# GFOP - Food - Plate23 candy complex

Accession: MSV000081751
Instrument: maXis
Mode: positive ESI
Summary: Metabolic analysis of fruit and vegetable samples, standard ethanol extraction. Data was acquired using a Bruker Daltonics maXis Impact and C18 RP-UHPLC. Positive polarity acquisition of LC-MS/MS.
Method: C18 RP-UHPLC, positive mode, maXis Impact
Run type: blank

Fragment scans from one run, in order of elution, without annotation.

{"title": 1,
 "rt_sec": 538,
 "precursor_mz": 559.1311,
 "peaks": [[167.0510, 2], [223.0621, 9], [224.0658, 4], [225.0424, 8], [225.0627, 10], [226.0575, 3], [227.0401, 3], [283.0552, 2], [285.0103, 5], [286.0066, 2], [287.0084, 5], [299.0616, 5], [300.0626, 4], [301.0597, 9], [302.0629, 2], [355.0690, 5], [356.0700, 4], [357.0687, 11], [358.0667, 2], [372.1006, 2], [373.1030, 3], [559.1303, 100]]}

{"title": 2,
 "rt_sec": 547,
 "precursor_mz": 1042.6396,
 "peaks": [[220.0353, 17], [448.1168, 5], [466.1318, 13], [575.4997, 25], [576.5093, 8], [577.5183, 100], [578.5240, 42], [579.5287, 13], [782.5696, 4], [794.5280, 4], [796.5506, 16], [797.5455, 11], [844.5688, 5], [1042.6465, 6]]}

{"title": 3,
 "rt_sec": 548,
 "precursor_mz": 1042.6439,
 "peaks": [[152.0711, 8], [220.0363, 24], [250.0456, 7], [448.1197, 5], [466.1291, 12], [575.5042, 21], [576.5064, 6], [577.5195, 100], [578.5227, 47], [579.5300, 7], [796.5480, 15], [797.5468, 7], [1042.6475, 11]]}

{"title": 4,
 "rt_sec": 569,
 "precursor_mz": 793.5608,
 "peaks": [[125.0001, 5], [146.9802, 19], [184.0732, 100], [185.0760, 10], [186.0771, 5], [599.5057, 10], [621.4885, 13], [622.4835, 5], [745.4780, 13], [782.5670, 13], [783.5660, 6]]}

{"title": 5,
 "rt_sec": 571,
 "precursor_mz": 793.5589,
 "peaks": [[146.9816, 17], [184.0730, 100], [185.0783, 7], [186.0803, 5], [599.5021, 6], [621.4916, 12], [745.4767, 10], [746.4748, 5], [782.5657, 15], [783.5809, 5]]}

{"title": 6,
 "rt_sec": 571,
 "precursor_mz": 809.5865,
 "peaks": [[146.9814, 100], [164.9939, 8], [184.0744, 10], [502.3310, 7], [600.5055, 11], [601.5147, 17], [603.5375, 14], [621.4862, 7], [622.4881, 27], [623.4944, 42], [624.4989, 12], [625.5165, 32], [626.5179, 12], [746.4804, 17], [747.4874, 43], [748.4867, 11], [749.5084, 32], [750.5106, 13], [805.5533, 18], [806.5605, 57], [807.5635, 21], [809.5849, 21]]}

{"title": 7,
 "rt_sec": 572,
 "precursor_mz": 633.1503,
 "peaks": [[149.0449, 2], [223.0617, 12], [224.0657, 4], [225.0525, 6], [226.0407, 3], [227.0363, 3], [285.0099, 7], [286.0109, 3], [287.0084, 7], [299.0612, 9], [300.0601, 5], [301.0593, 9], [355.0695, 10], [356.0668, 9], [357.0663, 20], [358.0688, 8], [359.0276, 3], [361.0281, 5], [371.1034, 3], [373.0952, 4], [431.0835, 3], [633.1506, 100]]}

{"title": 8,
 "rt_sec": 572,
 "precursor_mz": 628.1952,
 "peaks": [[149.0442, 7], [223.0641, 53], [224.0630, 9], [225.0438, 22], [266.9998, 5], [281.0533, 11], [285.0108, 38], [286.0081, 11], [297.0823, 7], [299.0624, 54], [300.0623, 15], [301.0629, 9], [341.0175, 5], [355.0703, 100], [356.0711, 41], [357.0694, 22], [359.0289, 28], [360.0293, 11], [361.0237, 7], [371.1019, 23], [373.0979, 10], [429.0904, 12]]}

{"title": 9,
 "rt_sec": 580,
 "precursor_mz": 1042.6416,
 "peaks": [[152.0693, 5], [220.0366, 13], [250.0454, 8], [466.1320, 8], [467.1309, 5], [575.4998, 4], [577.5181, 100], [578.5236, 47], [579.5252, 9], [796.5502, 15], [797.5527, 10], [844.5651, 4], [1042.6456, 6]]}

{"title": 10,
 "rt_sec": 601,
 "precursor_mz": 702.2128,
 "peaks": [[149.0432, 8], [167.0557, 11], [184.0735, 22], [223.0626, 39], [224.0648, 10], [225.0430, 17], [281.0508, 10], [285.0098, 28], [286.0102, 8], [297.0822, 9], [299.0610, 50], [300.0617, 13], [341.0186, 9], [355.0699, 100], [356.0695, 31], [357.0690, 18], [359.0289, 46], [360.0301, 14], [371.1018, 27], [372.1003, 11], [429.0876, 21], [430.0905, 9]]}

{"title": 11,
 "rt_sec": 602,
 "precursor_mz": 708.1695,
 "peaks": [[184.0731, 34], [185.0771, 2], [223.0628, 5], [224.0625, 3], [225.0542, 3], [285.0093, 5], [286.0065, 3], [287.0050, 3], [299.0637, 6], [300.0615, 4], [301.0598, 5], [355.0705, 7], [356.0702, 6], [357.0676, 13], [358.0703, 8], [359.0289, 4], [361.0236, 6], [362.0214, 3], [431.0890, 2], [432.0876, 4], [433.0927, 2], [708.1696, 100]]}

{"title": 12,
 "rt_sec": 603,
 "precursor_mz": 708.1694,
 "peaks": [[184.0723, 85], [185.0784, 7], [223.0627, 6], [224.0663, 5], [225.0624, 7], [227.0398, 4], [285.0068, 7], [287.0048, 5], [299.0654, 7], [300.0581, 9], [301.0622, 7], [355.0713, 5], [356.0677, 7], [357.0668, 9], [358.0675, 10], [360.0286, 5], [361.0280, 4], [362.0247, 4], [373.1028, 5], [431.0847, 5], [563.5055, 6], [708.1700, 100]]}

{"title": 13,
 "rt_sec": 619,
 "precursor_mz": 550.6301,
 "peaks": [[550.5525, 4], [550.6275, 100]]}

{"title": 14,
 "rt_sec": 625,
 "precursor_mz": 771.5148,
 "peaks": [[184.0736, 100], [185.0770, 5], [195.0025, 47], [575.5048, 22], [577.5184, 9], [599.5008, 21], [600.5101, 14], [601.5181, 8], [602.5303, 5], [627.5306, 5], [631.5663, 19], [632.5656, 9], [633.5095, 5], [769.5050, 7], [771.5101, 8]]}

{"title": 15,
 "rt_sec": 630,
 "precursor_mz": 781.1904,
 "peaks": [[184.0731, 100], [355.0708, 8], [356.0706, 6], [357.0681, 7], [781.1876, 32]]}

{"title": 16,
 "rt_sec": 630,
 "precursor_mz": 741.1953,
 "peaks": [[149.0447, 30], [167.0554, 36], [184.0711, 11], [225.0422, 18], [239.0942, 32], [281.0523, 21], [285.0089, 13], [299.0611, 100], [300.0624, 27], [301.0597, 15], [341.0186, 13], [344.9763, 15], [355.0713, 22], [359.0269, 54], [360.0282, 14], [415.0385, 25], [416.0370, 11], [429.0866, 13], [503.1056, 10], [601.5204, 17], [602.5295, 8], [605.5560, 8]]}

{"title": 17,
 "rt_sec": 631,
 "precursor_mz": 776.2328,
 "peaks": [[149.0455, 8], [167.0548, 12], [184.0739, 31], [223.0627, 33], [225.0440, 15], [281.0500, 13], [285.0088, 24], [297.0823, 12], [299.0631, 43], [300.0619, 16], [301.0598, 8], [341.0182, 9], [355.0697, 100], [356.0716, 36], [357.0675, 21], [359.0302, 43], [360.0288, 11], [371.1005, 27], [372.1041, 9], [429.0877, 19], [430.0904, 8], [445.1180, 9]]}

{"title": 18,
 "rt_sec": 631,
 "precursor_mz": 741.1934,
 "peaks": [[149.0443, 38], [167.0535, 39], [184.0709, 22], [225.0426, 22], [239.0963, 38], [281.0487, 18], [285.0109, 17], [299.0625, 100], [300.0616, 21], [301.0587, 14], [341.0202, 16], [344.9739, 23], [355.0673, 29], [359.0298, 54], [360.0277, 17], [415.0384, 28], [575.5038, 21], [599.4963, 16], [601.5193, 28], [602.5233, 13], [603.5316, 19], [605.5513, 15]]}

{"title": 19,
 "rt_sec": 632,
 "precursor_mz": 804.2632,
 "peaks": [[146.9803, 40], [184.0735, 44], [195.0872, 10], [355.2816, 8], [383.3150, 6], [465.2339, 5], [523.4799, 5], [601.5133, 6], [603.5364, 16], [621.4786, 13], [623.5013, 6], [625.5145, 39], [626.5184, 9], [633.5070, 100], [634.5105, 41], [635.5115, 14], [745.4844, 7], [749.5078, 33]]}

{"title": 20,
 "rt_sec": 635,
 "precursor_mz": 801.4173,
 "peaks": [[146.9808, 5], [184.0741, 12], [195.0872, 5], [355.2861, 8], [377.2657, 6], [523.4775, 6], [621.4843, 4], [633.5084, 100], [634.5069, 36], [635.5126, 8]]}

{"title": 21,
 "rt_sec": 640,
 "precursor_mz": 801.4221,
 "peaks": [[146.9832, 7], [184.0719, 9], [195.0882, 6], [355.2800, 4], [405.3027, 6], [523.4778, 6], [545.4576, 6], [633.5065, 100], [634.5123, 38], [635.5089, 8], [659.5284, 12], [660.5389, 4]]}

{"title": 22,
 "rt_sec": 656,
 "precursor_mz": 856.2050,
 "peaks": [[223.0628, 7], [224.0613, 5], [225.0441, 5], [283.0172, 13], [285.0084, 10], [299.0635, 14], [300.0652, 7], [301.0628, 9], [355.0697, 31], [356.0712, 24], [357.0676, 29], [358.0666, 11], [359.0314, 10], [360.0296, 9], [361.0274, 10], [371.1004, 9], [372.1023, 8], [373.0981, 11], [374.1002, 5], [431.0862, 8], [685.5388, 5], [856.2063, 100]]}

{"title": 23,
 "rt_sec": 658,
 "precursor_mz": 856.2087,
 "peaks": [[223.0688, 14], [225.0426, 7], [283.0184, 29], [285.0106, 13], [299.0614, 14], [301.0562, 16], [355.0727, 23], [356.0723, 34], [357.0694, 34], [358.0732, 7], [359.0309, 9], [359.0591, 10], [360.0257, 11], [361.0282, 10], [371.1000, 11], [372.1056, 8], [373.0901, 11], [429.0822, 7], [431.0841, 12], [685.5320, 15], [686.5450, 12], [856.2064, 100]]}

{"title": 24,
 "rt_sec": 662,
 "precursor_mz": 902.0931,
 "peaks": [[319.2097, 3], [591.3798, 3], [645.5460, 5], [649.4159, 4], [765.4984, 3], [823.5247, 3], [902.0975, 100]]}

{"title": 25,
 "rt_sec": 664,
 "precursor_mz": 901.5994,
 "peaks": [[87.0430, 2], [305.9751, 2], [533.3265, 2], [591.3679, 4], [645.5338, 4], [649.4088, 4], [899.6159, 3], [901.5975, 100]]}

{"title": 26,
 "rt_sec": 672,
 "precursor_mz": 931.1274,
 "peaks": [[533.3275, 4], [649.4192, 4], [766.4984, 3], [928.6453, 5], [931.1177, 100]]}

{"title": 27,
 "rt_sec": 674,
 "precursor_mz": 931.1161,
 "peaks": [[475.2843, 4], [707.4651, 3], [765.5065, 3], [928.6383, 3], [931.1194, 100]]}

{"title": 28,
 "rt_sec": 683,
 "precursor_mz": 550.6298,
 "peaks": [[298.3429, 5], [550.6290, 100]]}

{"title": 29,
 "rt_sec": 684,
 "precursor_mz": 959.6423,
 "peaks": [[87.0418, 3], [115.0777, 3], [475.2870, 3], [533.3364, 4], [591.3691, 3], [939.6294, 3], [957.1717, 5], [957.6444, 3], [959.6346, 100]]}

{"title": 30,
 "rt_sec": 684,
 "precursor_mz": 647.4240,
 "peaks": [[264.2664, 5], [369.2970, 7], [475.2894, 5], [632.4250, 6], [632.7564, 6], [645.5417, 27], [647.4210, 100]]}

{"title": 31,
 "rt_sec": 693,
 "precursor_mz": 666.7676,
 "peaks": [[651.4346, 7], [651.7671, 9], [666.7718, 100]]}

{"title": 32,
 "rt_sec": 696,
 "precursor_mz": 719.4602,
 "peaks": [[120.9662, 8], [124.9369, 5], [263.2384, 7], [437.2033, 16], [461.2064, 19], [462.2072, 15], [463.2175, 6], [599.5000, 5], [601.5198, 31], [602.5288, 13], [603.5269, 11], [621.4870, 19], [623.4996, 36], [624.5156, 9], [625.5237, 12], [648.5266, 5], [717.4464, 100], [717.5651, 5], [719.4567, 43]]}

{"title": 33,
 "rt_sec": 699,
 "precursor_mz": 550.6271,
 "peaks": [[550.6266, 100]]}

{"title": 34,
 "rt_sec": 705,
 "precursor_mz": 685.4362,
 "peaks": [[683.4292, 1], [685.4354, 100]]}

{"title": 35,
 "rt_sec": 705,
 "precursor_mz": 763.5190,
 "peaks": [[101.0703, 100], [184.0701, 11], [192.0023, 11], [761.6094, 10], [763.5285, 5]]}

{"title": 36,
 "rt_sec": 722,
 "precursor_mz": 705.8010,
 "peaks": [[385.7427, 3], [423.7660, 5], [452.2781, 4], [568.3633, 4], [607.3890, 5], [690.1331, 7], [690.7946, 7], [691.1387, 6], [705.7982, 100]]}

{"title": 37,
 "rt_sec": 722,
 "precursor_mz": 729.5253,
 "peaks": [[439.3473, 4], [439.3833, 19], [440.3756, 6], [461.3625, 10], [661.5370, 100], [662.5382, 49], [663.5442, 9], [685.4360, 39], [686.4418, 23], [687.4360, 6], [705.4586, 5], [706.1249, 4], [727.4631, 8]]}

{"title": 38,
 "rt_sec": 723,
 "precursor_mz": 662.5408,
 "peaks": [[183.1738, 13], [411.3576, 4], [433.3280, 5], [439.3794, 65], [440.3822, 23], [441.3815, 5], [461.3602, 39], [462.3607, 21], [467.4189, 5], [468.4099, 7], [662.5435, 100]]}

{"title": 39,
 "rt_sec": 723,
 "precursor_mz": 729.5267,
 "peaks": [[439.3775, 11], [461.3580, 11], [661.5374, 100], [662.5401, 40], [663.5463, 7], [685.4372, 25], [686.4391, 16], [687.4509, 4], [705.4678, 6], [727.4745, 4]]}

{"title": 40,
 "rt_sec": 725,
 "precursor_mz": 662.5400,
 "peaks": [[95.0828, 3], [109.1018, 4], [183.1754, 13], [405.3006, 3], [411.3463, 8], [433.3331, 6], [439.3791, 67], [440.3827, 17], [441.3879, 3], [461.3604, 30], [462.3635, 12], [467.4152, 3], [662.5414, 100]]}

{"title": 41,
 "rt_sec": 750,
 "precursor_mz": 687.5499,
 "peaks": [[383.3122, 9], [384.3228, 5], [405.2961, 5], [406.2949, 5], [409.3302, 7], [411.3501, 4], [431.3178, 4], [577.5220, 5], [578.5167, 5], [599.4997, 10], [685.4338, 35], [687.5509, 100]]}

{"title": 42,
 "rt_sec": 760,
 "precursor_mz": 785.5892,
 "peaks": [[183.1722, 6], [184.0744, 48], [467.4084, 5], [489.3842, 5], [495.4458, 9], [517.4267, 5], [648.5614, 6], [717.6004, 100], [718.6061, 49], [719.6110, 13]]}

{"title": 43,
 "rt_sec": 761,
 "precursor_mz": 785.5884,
 "peaks": [[184.0728, 54], [489.3922, 7], [495.4407, 8], [517.4180, 6], [717.6005, 100], [718.6050, 54], [719.6064, 11], [720.6042, 5], [783.1854, 5]]}

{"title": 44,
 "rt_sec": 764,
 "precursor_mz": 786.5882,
 "peaks": [[184.0733, 40], [489.3937, 4], [517.4203, 5], [717.5981, 100], [718.5989, 44], [719.6058, 14], [739.4380, 6], [783.6456, 5]]}
